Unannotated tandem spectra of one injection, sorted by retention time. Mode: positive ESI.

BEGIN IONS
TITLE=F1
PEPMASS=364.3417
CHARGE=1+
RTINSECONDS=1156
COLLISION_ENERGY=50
185.1255 84
180.0062 80
167.8180 75
134.7008 94
100.1433 83
79.7003 98
60.5291 100
59.1538 79
52.6471 79
END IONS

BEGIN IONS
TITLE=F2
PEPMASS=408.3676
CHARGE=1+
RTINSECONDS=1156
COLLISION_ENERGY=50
391.1019 83
138.9403 76
128.1712 70
119.0177 76
89.0594 100
END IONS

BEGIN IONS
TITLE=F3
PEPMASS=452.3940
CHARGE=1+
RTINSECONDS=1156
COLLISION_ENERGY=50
277.3276 61
116.5222 60
108.3823 56
91.2380 67
90.3469 66
89.0597 100
68.5763 48
END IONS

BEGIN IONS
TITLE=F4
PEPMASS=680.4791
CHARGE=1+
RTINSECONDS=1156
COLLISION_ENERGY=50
383.3868 100
373.6913 100
355.7874 78
262.2057 87
END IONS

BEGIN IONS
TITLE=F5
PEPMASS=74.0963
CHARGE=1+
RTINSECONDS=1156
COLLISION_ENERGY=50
74.0964 100
46.0651 10
END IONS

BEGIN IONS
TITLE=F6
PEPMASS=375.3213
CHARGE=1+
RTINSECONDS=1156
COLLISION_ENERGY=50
262.9153 100
139.4624 99
138.6753 92
83.4933 91
62.5496 92
53.2230 85
END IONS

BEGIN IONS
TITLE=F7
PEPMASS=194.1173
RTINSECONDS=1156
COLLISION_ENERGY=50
194.1175 70
170.1567 19
135.0444 100
58.0652 29
END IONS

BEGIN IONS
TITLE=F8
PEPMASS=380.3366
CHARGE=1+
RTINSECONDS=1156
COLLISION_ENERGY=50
291.5247 80
240.7306 72
105.1193 100
54.4219 69
50.7130 71
END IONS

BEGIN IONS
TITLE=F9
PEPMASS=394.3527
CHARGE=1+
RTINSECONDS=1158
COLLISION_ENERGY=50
323.2528 100
150.9683 92
END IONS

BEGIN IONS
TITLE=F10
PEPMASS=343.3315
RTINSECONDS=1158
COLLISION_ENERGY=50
128.7285 80
124.2834 79
91.8622 80
81.8983 100
END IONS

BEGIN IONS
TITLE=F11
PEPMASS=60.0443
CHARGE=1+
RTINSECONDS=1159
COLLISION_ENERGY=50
60.0444 100
43.0178 31
42.0338 1
END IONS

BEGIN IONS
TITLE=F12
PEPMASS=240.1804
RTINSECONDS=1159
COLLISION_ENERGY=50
171.3300 100
END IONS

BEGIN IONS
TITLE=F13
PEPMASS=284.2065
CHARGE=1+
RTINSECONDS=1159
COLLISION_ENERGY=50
119.9786 77
117.0954 100
89.0600 78
77.2502 81
64.5832 83
END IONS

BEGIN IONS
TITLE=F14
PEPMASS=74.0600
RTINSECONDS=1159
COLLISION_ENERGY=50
74.0602 5
46.0651 100
END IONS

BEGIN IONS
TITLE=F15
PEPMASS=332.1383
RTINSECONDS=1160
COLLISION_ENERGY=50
240.2685 23
91.0542 100
58.0651 38
END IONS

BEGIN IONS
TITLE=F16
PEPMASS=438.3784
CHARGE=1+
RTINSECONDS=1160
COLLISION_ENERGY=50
417.1247 72
114.1138 59
89.0598 100
76.9537 69
END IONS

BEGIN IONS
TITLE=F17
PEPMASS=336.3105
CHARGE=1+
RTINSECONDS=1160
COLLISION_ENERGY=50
185.2817 76
129.9611 69
108.9398 79
94.4309 100
60.6818 80
END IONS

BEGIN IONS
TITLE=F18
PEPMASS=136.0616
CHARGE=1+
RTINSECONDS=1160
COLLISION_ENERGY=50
136.0621 100
50.9524 12
END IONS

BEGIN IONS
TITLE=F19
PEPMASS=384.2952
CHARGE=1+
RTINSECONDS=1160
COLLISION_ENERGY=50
104.9903 67
59.0494 100
53.2625 85
52.4787 80
END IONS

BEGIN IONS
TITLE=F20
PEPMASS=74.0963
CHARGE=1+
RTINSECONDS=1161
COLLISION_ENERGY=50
74.0964 100
46.0651 10
END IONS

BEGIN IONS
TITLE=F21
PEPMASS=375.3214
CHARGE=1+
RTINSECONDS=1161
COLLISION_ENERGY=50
268.4214 72
209.7803 77
173.6006 76
173.3109 91
165.9657 100
70.9444 81
END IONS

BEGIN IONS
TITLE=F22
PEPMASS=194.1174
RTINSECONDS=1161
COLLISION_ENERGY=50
194.1180 70
135.0439 100
107.0496 20
58.0652 25
END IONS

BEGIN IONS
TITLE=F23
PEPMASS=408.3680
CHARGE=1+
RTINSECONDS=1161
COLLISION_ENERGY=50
89.2750 83
67.7929 82
62.5018 91
62.0460 100
END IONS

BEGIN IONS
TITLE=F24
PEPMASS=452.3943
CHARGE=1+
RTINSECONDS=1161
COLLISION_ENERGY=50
240.4518 76
99.5434 75
89.0596 100
67.7661 69
52.4959 73
50.8720 65
END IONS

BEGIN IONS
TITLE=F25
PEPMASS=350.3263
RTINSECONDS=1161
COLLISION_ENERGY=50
161.2726 90
94.8501 100
74.2751 92
73.8177 85
64.9675 96
56.0993 87
END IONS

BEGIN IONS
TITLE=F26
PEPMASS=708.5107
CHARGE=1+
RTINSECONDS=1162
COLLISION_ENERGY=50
663.4470 11
607.3890 50
551.3270 81
495.2660 100
445.2205 6
439.2031 52
383.1396 67
378.3085 6
343.8662 6
327.0774 68
251.0477 14
END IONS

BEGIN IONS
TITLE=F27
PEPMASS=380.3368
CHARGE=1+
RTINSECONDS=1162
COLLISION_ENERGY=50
192.1274 93
185.3126 84
112.6531 100
95.8998 78
75.8754 78
END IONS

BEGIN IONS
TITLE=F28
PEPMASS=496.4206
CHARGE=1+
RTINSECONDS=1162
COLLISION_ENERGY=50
317.3414 80
206.1367 63
89.0600 100
66.8980 64
END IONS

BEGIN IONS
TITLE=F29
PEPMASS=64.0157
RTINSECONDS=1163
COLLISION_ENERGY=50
58.8808 89
57.2303 95
55.5866 100
45.7173 94
44.6135 97
END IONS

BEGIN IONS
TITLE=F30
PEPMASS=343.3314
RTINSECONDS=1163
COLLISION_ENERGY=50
238.4021 93
126.6570 90
121.4528 100
69.5241 99
END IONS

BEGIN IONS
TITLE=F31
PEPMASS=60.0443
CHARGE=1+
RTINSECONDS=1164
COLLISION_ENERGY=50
60.0444 100
43.0178 33
42.0338 1
END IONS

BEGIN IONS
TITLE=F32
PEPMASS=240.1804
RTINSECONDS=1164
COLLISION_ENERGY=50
186.6862 82
183.9660 100
145.0421 88
141.7971 94
94.8620 99
91.3602 79
91.2692 92
79.6477 91
70.7291 89
END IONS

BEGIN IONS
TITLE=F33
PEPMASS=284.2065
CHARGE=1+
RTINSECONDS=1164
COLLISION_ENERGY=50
173.6222 75
154.2175 80
110.9501 83
94.8374 100
65.5350 85
63.1190 87
58.7842 92
END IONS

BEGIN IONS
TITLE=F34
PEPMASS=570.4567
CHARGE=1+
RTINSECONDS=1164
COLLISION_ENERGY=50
172.0127 97
130.9625 86
94.8707 100
89.0601 95
79.0978 80
73.0470 85
END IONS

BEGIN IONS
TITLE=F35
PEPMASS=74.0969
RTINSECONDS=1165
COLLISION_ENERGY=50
74.0964 100
46.0651 10
END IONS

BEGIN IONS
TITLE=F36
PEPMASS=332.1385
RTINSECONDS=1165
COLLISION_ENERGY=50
240.2686 26
91.0542 100
58.0651 43
END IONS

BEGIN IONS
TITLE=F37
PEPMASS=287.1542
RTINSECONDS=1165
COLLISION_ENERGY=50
181.0889 31
180.0813 68
177.0675 100
101.1039 19
99.0812 24
97.0052 57
96.9978 21
81.0700 20
79.0343 20
END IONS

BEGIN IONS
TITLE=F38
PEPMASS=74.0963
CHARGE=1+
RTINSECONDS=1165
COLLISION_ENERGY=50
74.0964 100
46.0651 11
END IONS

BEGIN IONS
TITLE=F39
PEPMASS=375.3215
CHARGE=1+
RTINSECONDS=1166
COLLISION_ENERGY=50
77.5801 100
70.6788 100
56.8860 91
51.0839 85
END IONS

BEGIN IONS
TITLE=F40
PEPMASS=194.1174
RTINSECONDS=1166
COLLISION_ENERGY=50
194.1179 57
142.0692 16
135.0445 100
58.0653 35
END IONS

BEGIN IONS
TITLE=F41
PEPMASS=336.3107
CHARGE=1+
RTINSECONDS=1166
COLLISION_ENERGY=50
296.4066 100
262.4118 71
207.3496 88
131.5604 83
130.1358 76
61.3135 84
END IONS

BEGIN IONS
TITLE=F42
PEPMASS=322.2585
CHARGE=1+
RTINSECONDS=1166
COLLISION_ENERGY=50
293.1202 95
144.9918 82
139.8237 77
98.8766 100
END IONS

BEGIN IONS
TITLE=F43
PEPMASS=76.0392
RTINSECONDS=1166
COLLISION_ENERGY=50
76.0395 100
49.7070 48
END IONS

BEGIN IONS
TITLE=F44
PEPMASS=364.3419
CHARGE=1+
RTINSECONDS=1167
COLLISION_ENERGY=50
320.9781 100
116.1388 88
70.0203 74
59.9182 84
58.0833 84
END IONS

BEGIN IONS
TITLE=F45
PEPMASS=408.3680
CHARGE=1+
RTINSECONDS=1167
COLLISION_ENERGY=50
251.4634 90
245.0941 100
204.7521 89
170.5245 88
93.2174 98
73.0009 95
60.3439 90
59.3818 85
END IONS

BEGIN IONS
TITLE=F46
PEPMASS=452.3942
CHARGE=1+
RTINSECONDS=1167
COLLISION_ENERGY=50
127.8359 69
95.0076 63
89.0596 100
81.0325 54
END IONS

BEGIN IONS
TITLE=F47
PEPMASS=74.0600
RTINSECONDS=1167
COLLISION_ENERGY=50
74.0600 6
46.0651 100
END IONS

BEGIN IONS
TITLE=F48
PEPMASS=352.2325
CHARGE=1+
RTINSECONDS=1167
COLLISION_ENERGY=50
206.4262 100
157.8879 94
109.3147 88
95.0865 75
END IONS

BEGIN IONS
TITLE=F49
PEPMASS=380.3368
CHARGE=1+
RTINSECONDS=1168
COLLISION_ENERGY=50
150.2192 78
137.9876 78
106.4186 71
98.2931 74
89.0596 100
86.0061 75
74.8110 67
END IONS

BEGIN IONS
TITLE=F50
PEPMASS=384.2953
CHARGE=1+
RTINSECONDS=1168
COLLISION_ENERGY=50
274.2391 100
202.7774 89
142.0379 87
59.0494 96
END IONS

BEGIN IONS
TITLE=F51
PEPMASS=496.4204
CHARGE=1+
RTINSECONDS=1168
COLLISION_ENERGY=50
230.7831 85
217.3602 100
159.1794 86
112.4781 92
END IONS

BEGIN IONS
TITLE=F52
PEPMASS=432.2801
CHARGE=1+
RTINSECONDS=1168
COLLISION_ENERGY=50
327.5139 68
180.3904 75
89.0597 100
85.9373 69
81.7542 67
75.0262 74
66.5761 64
END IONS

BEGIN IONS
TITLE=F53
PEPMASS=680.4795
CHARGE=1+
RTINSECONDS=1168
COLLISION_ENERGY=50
608.7173 99
373.5252 100
181.9384 86
END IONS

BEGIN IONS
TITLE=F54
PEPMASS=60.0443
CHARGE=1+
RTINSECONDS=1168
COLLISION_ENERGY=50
60.0444 100
43.0178 31
42.0338 1
END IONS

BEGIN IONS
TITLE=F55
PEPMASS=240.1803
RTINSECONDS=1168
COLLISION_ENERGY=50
129.4147 74
103.8626 100
52.4277 75
END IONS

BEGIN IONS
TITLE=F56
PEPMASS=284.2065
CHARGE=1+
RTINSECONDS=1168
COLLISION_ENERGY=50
162.4601 89
106.3755 81
50.0967 100
END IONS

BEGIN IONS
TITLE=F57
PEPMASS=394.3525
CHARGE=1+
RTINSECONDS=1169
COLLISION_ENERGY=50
394.3484 100
323.2541 94
319.9030 73
89.0599 73
END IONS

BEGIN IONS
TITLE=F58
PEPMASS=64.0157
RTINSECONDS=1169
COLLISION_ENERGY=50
50.1103 93
47.5546 100
END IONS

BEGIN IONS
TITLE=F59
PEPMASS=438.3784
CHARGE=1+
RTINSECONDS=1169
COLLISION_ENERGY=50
367.9719 52
288.8529 62
89.0600 100
88.0266 57
86.0486 55
END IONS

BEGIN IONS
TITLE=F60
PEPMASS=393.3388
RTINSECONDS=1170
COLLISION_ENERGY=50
322.2542 100
257.0808 20
144.4334 19
103.7387 18
73.7185 22
72.9059 21
64.2090 19
END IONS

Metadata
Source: Homo sapiens (uninfected)
Instrument: Thermo Orbitrap Exploris 240
Sample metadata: health: uninfected; time: 12 h; dose: 41 µM; material: red blood cells; chromatography: HILIC; Atlantis Premier BEH Z-HILIC (100 x 2.1mm, 1.7um)
Project: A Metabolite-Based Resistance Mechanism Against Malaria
